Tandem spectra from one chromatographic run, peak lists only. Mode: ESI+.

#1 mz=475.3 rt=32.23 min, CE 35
205.0 : 100 | 309.2 : 57 | 310.1 : 52 |
351.1 : 71 | 352.1 : 80 | 368.2 : 44 |
368.9 : 77 | 369.9 : 76 | 385.1 : 43 |
386.1 : 48

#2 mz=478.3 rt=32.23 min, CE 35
205.0 : 42 | 239.1 : 35 | 257.2 : 42 |
311.3 : 35 | 353.1 : 100 | 370.7 : 86 |
387.0 : 35 | 419.4 : 34 | 420.3 : 91 |
460.5 : 63

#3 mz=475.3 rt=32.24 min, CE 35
205.0 : 51 | 237.2 : 35 | 309.2 : 49 |
351.1 : 100 | 367.1 : 43 | 368.4 : 43 |
369.0 : 66 | 402.4 : 33 | 413.0 : 43 |
458.2 : 77

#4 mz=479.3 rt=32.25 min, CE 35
204.9 : 18 | 312.2 : 13 | 347.1 : 17 |
354.1 : 15 | 371.9 : 27 | 388.1 : 14 |
391.2 : 13 | 419.3 : 17 | 421.3 : 100 |
461.2 : 37

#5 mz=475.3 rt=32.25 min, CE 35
204.9 : 69 | 236.1 : 41 | 253.9 : 33 |
317.2 : 35 | 350.2 : 100 | 367.9 : 68 |
383.7 : 33 | 429.1 : 29 | 430.1 : 27 |
457.5 : 72

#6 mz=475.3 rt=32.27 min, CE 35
205.0 : 100 | 309.2 : 50 | 310.1 : 44 |
351.1 : 63 | 352.1 : 63 | 368.9 : 96 |
369.8 : 71 | 385.0 : 39 | 386.1 : 40 |
458.4 : 41

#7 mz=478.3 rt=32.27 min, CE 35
205.0 : 46 | 257.1 : 37 | 346.4 : 28 |
353.1 : 41 | 370.9 : 100 | 387.0 : 37 |
404.7 : 32 | 420.4 : 65 | 459.5 : 32 |
460.4 : 46

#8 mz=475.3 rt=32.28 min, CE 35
204.9 : 46 | 237.2 : 36 | 254.9 : 40 |
309.1 : 35 | 351.3 : 52 | 368.8 : 100 |
385.2 : 29 | 412.2 : 24 | 458.3 : 85 |
459.3 : 31

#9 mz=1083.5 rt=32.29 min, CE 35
670.9 : 85 | 695.6 : 60 | 741.3 : 49 |
828.2 : 49 | 842.7 : 100 | 974.3 : 82 |
995.0 : 51 | 1023.5 : 100 | 1037.9 : 81 |
1064.8 : 92

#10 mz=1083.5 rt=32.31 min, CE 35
426.3 : 90 | 581.6 : 75 | 658.6 : 86 |
837.5 : 66 | 869.1 : 58 | 913.4 : 73 |
1038.7 : 92 | 1039.9 : 87 | 1055.7 : 74 |
1065.3 : 100

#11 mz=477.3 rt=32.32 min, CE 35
238.1 : 39 | 256.1 : 34 | 334.2 : 31 |
352.1 : 51 | 369.9 : 88 | 385.9 : 28 |
419.3 : 54 | 431.7 : 30 | 459.2 : 100 |
460.2 : 31

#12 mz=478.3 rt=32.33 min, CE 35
257.2 : 36 | 353.0 : 46 | 370.7 : 100 |
381.4 : 34 | 415.0 : 56 | 419.4 : 81 |
420.4 : 36 | 432.5 : 25 | 433.4 : 28 |
460.4 : 54

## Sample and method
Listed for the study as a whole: Medicago truncatula, blank sample
Mass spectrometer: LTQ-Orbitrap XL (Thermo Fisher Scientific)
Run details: organism: Medicago truncatula; tissue: shoot; treatment: 13C-labeled
Project: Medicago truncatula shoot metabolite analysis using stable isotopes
